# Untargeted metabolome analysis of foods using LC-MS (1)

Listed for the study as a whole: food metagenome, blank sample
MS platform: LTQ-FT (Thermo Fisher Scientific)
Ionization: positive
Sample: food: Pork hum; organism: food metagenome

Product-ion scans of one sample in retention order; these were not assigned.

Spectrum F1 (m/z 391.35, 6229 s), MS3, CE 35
{"mass_to_charge": [335.21,251.18,307.32],
 "i": [100,31,17]}

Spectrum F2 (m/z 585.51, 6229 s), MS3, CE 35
{"mass_to_charge": [373.52,504.30,317.23],
 "i": [100,74,50]}

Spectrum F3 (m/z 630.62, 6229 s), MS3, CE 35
{"mass_to_charge": [594.65,612.44,440.66,502.38,518.77,566.63,323.47,538.45,296.40,227.34],
 "i": [100,86,45,40,40,36,27,24,23,21]}

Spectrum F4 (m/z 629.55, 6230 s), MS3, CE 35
{"mass_to_charge": [278.25,531.22,443.63,441.82,247.26,611.51,202.92,505.62,367.38,593.84],
 "i": [100,82,82,70,68,57,54,53,51,43]}

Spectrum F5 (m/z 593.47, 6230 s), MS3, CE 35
{"mass_to_charge": [519.61,537.61,575.59,557.59,501.50,481.37,561.55,433.25,539.74,495.56],
 "i": [100,55,38,35,23,22,22,16,14,12]}

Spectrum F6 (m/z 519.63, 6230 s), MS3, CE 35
{"mass_to_charge": [501.52,357.42,391.42,305.30,407.50,431.58,423.47,463.62,365.15,421.32],
 "i": [100,38,38,35,33,32,26,23,23,21]}

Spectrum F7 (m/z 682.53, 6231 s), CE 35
{"mass_to_charge": [629.41,647.47,368.83,389.12,531.27,632.98,391.39,507.43,664.79,369.96],
 "i": [100,74,65,57,53,51,47,45,44,40]}

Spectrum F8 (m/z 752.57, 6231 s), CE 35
{"mass_to_charge": [335.24,333.27,253.16,703.49,603.38,734.71,473.56,491.44,587.44,685.50],
 "i": [100,61,55,46,33,31,28,28,28,27]}

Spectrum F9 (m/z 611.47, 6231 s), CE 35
{"mass_to_charge": [593.51,519.58,537.60,575.51,501.45,541.47,381.32,395.40,459.57,311.28],
 "i": [100,55,25,16,8,6,6,6,5,5]}

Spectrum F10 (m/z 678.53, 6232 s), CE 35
{"mass_to_charge": [367.30,612.54,423.43,661.19,661.93,630.65,594.53,619.44,424.42,394.26],
 "i": [100,83,72,15,10,10,9,8,7,7]}

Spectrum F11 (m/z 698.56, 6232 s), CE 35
{"mass_to_charge": [631.48,630.53,649.43,613.15,531.52,648.48,491.19,613.84,513.08,335.32],
 "i": [100,43,30,29,18,16,13,11,11,9]}

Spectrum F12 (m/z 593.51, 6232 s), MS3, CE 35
{"mass_to_charge": [575.60,519.74,557.65,501.44,537.42,363.31,425.41,517.60,551.50,379.07],
 "i": [100,76,71,29,26,22,19,18,14,13]}

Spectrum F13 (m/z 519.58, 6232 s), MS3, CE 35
{"mass_to_charge": [191.70,501.49,449.41,379.33,389.41,321.42,319.21,476.18,277.12,377.48],
 "i": [100,79,70,44,31,29,28,26,25,24]}

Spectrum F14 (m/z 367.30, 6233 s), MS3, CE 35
{"mass_to_charge": [349.28,280.83,279.28],
 "i": [100,25,6]}

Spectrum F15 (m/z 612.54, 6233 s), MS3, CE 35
{"mass_to_charge": [594.57,520.56,432.49,538.05,542.56,460.50,554.47,339.71,320.17,472.73],
 "i": [100,44,42,34,24,17,15,15,13,12]}

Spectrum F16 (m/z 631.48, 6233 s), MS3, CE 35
{"mass_to_charge": [613.61,385.36,557.09,277.54,225.40,345.38,281.02,229.10,503.79,260.27],
 "i": [100,63,39,36,34,33,31,25,24,20]}

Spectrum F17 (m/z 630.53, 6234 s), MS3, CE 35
{"mass_to_charge": [276.80,612.35,216.44,242.93],
 "i": [100,96,56,47]}

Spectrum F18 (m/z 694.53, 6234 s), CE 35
{"mass_to_charge": [545.41,627.46,645.44,505.44,663.45,676.46,587.47,531.53,644.62,613.56],
 "i": [100,75,27,21,19,3,3,3,3,3]}

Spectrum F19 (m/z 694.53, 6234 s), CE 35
{"mass_to_charge": [629.53,611.49,647.45,547.48,628.40,546.45,491.36,529.52,507.32,646.27],
 "i": [100,44,36,23,21,17,10,10,9,8]}

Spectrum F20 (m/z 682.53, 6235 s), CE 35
{"mass_to_charge": [629.63,369.14,611.40,647.63,615.56,665.73,633.59,333.24,612.62,507.57],
 "i": [100,75,67,54,46,44,36,35,26,25]}

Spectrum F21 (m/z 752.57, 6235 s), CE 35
{"mass_to_charge": [333.03,382.39,335.32,685.56,253.36,284.11,703.85,717.09,723.55,585.67],
 "i": [100,87,78,77,74,70,62,56,48,48]}

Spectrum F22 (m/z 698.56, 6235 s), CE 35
{"mass_to_charge": [631.55,630.80,613.65,531.61,508.52,612.64,548.43,648.13,649.33,491.46],
 "i": [100,84,45,33,20,18,18,16,15,12]}

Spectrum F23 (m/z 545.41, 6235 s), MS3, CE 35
{"mass_to_charge": [277.28,231.00,295.43,259.36,381.54,299.52,397.00,161.21,177.07,257.48],
 "i": [100,16,13,12,6,6,6,6,5,5]}

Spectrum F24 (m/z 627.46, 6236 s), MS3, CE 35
{"mass_to_charge": [277.18,609.58,479.70,455.40,293.31,517.57,351.28,511.39,449.57,295.11],
 "i": [100,29,15,11,9,8,8,8,8,7]}

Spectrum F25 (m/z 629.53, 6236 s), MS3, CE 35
{"mass_to_charge": [611.57,537.63,279.13,275.16,383.32,519.61,278.28,385.68,555.84,277.41],
 "i": [100,38,10,9,6,6,6,6,5,5]}

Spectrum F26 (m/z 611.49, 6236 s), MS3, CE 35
{"mass_to_charge": [593.71,519.39,275.19,555.64,557.33,247.26,379.22,553.61,391.39,437.44],
 "i": [100,87,63,63,43,38,36,36,33,32]}

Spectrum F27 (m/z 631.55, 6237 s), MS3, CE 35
{"mass_to_charge": [613.60,238.22,501.34,334.37,337.34,515.57,371.21,569.57,259.43,539.31],
 "i": [100,32,27,24,18,17,17,15,15,14]}

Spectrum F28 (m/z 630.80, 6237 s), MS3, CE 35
{"mass_to_charge": [212.25,263.37,557.67,530.78,520.68,324.04,259.40,613.88,410.59,472.83],
 "i": [100,83,56,51,38,24,23,22,16,16]}

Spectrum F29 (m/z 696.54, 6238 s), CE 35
{"mass_to_charge": [629.53,611.61,628.67,547.47,647.38,546.55,491.48,531.47,529.41,353.35],
 "i": [100,42,33,30,28,20,14,14,9,8]}

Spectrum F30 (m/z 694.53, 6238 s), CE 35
{"mass_to_charge": [545.41,627.58,505.44,645.60,663.43,644.82,626.86,609.59,351.41,547.52],
 "i": [100,75,32,19,15,9,9,7,6,6]}

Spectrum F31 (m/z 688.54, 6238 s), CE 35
{"mass_to_charge": [621.45,603.30,507.46,505.64,336.22,669.96,467.47,576.78,391.36,545.48],
 "i": [100,45,36,27,21,16,12,12,10,10]}

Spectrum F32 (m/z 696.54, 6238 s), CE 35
{"mass_to_charge": [631.53,630.82,613.56,548.50,649.50,531.48,360.05,253.31,355.64,371.25],
 "i": [100,60,59,46,42,29,17,16,14,14]}

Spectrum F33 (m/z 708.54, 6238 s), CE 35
{"mass_to_charge": [545.45,627.47,505.47,645.59,609.68,659.39,663.56,353.16,369.38,351.35],
 "i": [100,94,35,26,21,20,16,15,10,9]}

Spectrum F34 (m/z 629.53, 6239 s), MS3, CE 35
{"mass_to_charge": [611.44,353.37,601.69,537.43,501.24,277.26,275.40,369.44,279.30,465.77],
 "i": [100,26,14,13,9,9,9,7,7,7]}

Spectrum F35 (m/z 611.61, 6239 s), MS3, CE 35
{"mass_to_charge": [593.50,519.82,537.65,509.76,381.64,517.19,451.17,471.62,475.14,269.32],
 "i": [100,73,56,50,37,30,30,29,29,29]}

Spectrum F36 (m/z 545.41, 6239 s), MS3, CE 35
{"mass_to_charge": [277.25,527.53,421.60,241.35,295.32,359.42,453.75,435.65,351.18,161.14],
 "i": [100,34,16,12,9,8,8,6,6,5]}

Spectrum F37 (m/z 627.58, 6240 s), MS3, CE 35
{"mass_to_charge": [277.20,609.68,295.23,217.19,553.62,333.35,351.35,513.39,535.56,499.66],
 "i": [100,83,75,43,43,40,32,32,30,30]}

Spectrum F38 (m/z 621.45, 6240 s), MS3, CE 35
{"mass_to_charge": [603.38,313.24,585.39,291.42,347.34,365.75,269.48,525.39,223.10],
 "i": [100,98,88,88,47,42,18,16,7]}

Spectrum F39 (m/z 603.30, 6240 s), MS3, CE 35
{"mass_to_charge": [585.54,273.21,313.31,309.52,200.86,346.73,205.28,269.91,291.43],
 "i": [100,77,36,22,21,20,18,12,5]}

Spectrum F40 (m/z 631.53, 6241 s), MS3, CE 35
{"mass_to_charge": [613.59,266.96,539.44,557.57,333.13,387.58,519.64,460.22,311.10,487.39],
 "i": [100,33,25,23,21,18,16,13,13,11]}

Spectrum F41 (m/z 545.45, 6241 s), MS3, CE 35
{"mass_to_charge": [277.22,251.13,295.16,527.48,409.37],
 "i": [100,14,11,10,5]}

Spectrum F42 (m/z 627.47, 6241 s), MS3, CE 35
{"mass_to_charge": [277.17,576.03,327.77,407.18,583.47,448.80,489.64,241.55],
 "i": [100,86,71,27,27,20,17,12]}

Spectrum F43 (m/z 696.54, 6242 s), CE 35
{"mass_to_charge": [629.62,547.54,611.50,647.56,628.61,491.40,507.52,353.35,546.40,646.49],
 "i": [100,39,38,32,21,14,12,12,11,9]}

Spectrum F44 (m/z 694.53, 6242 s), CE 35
{"mass_to_charge": [545.53,627.60,645.68,505.34,663.31,626.90,644.92,351.37,609.64,277.10],
 "i": [100,53,22,20,19,15,7,6,5,4]}

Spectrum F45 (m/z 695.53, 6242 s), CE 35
{"mass_to_charge": [546.42,545.36,628.53,627.45,646.49,506.40,663.65,505.36,645.66,664.54],
 "i": [100,98,83,61,51,32,31,24,24,23]}

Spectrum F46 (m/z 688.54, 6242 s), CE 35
{"mass_to_charge": [621.52,603.58,335.35,507.40,391.34,669.70,505.37,467.41,575.56,336.34],
 "i": [100,76,54,41,37,22,21,20,20,15]}

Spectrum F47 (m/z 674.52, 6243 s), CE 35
{"mass_to_charge": [621.29,603.45,467.38,607.44,562.87,506.86,561.73,625.37,657.29,643.17],
 "i": [100,83,55,45,43,36,32,32,25,25]}

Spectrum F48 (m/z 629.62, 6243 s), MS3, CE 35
{"mass_to_charge": [611.51,555.44,277.40,519.33,407.31,501.39,243.36,513.62,349.41,231.52],
 "i": [100,16,12,11,9,8,7,6,6,6]}

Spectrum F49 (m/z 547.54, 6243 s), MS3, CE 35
{"mass_to_charge": [529.60,297.41,455.86,279.36,471.51,431.54,409.47,162.84,227.12,261.27],
 "i": [100,66,55,48,43,27,26,23,20,20]}

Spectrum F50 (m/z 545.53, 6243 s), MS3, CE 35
{"mass_to_charge": [277.26,295.11,231.13,489.34,175.10,527.59,241.29,177.03,160.99,185.00],
 "i": [100,13,12,12,12,10,9,8,6,6]}

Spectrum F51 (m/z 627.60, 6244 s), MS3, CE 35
{"mass_to_charge": [277.35,609.49,517.56,351.30,513.53,211.04,387.65,261.49,329.28,535.83],
 "i": [100,96,37,30,21,19,14,14,14,12]}

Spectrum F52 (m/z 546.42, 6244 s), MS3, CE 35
{"mass_to_charge": [277.34,278.31,363.81,472.40,454.33,528.41,419.56,351.34,379.39,295.11],
 "i": [100,73,31,19,14,12,9,8,7,7]}

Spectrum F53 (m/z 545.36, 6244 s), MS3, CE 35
{"mass_to_charge": [277.29,294.96,406.02,374.30,379.35,259.08,453.41,251.29,149.27,241.38],
 "i": [100,47,38,35,27,24,19,16,11,9]}

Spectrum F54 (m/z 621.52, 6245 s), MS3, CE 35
{"mass_to_charge": [603.41,313.06,291.23,347.61,501.33,585.65,439.45,273.12,523.47,223.02],
 "i": [100,32,27,18,16,7,7,6,4,4]}

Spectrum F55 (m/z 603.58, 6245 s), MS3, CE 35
{"mass_to_charge": [585.56,313.33,273.28,569.23,291.26,347.39,219.18,596.16,237.36,255.32],
 "i": [100,62,57,43,33,29,19,8,4,4]}

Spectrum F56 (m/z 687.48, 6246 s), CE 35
{"mass_to_charge": [335.29,391.40,669.66,575.21,351.32,587.58,407.11,572.56,557.63,319.26],
 "i": [100,81,55,53,28,23,23,20,20,19]}

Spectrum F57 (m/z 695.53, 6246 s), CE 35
{"mass_to_charge": [545.43,627.39,628.44,546.56,645.46,646.55,505.29,664.53,506.34,663.36],
 "i": [100,99,91,77,52,48,33,32,28,19]}

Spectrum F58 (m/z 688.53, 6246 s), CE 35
{"mass_to_charge": [621.54,603.45,507.57,335.37,505.43,391.36,467.35,670.44,585.48,559.58],
 "i": [100,55,48,47,30,28,21,20,18,18]}

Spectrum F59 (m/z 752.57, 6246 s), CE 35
{"mass_to_charge": [429.00,334.45,735.64,277.47,415.43,492.43,284.11,611.83,351.68,336.28],
 "i": [100,96,88,79,73,63,52,40,38,35]}

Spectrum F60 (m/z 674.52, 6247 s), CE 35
{"mass_to_charge": [621.52,507.59,603.60,628.54,624.45,523.00,375.33,656.34,657.44,589.54],
 "i": [100,64,29,27,22,22,21,21,21,20]}
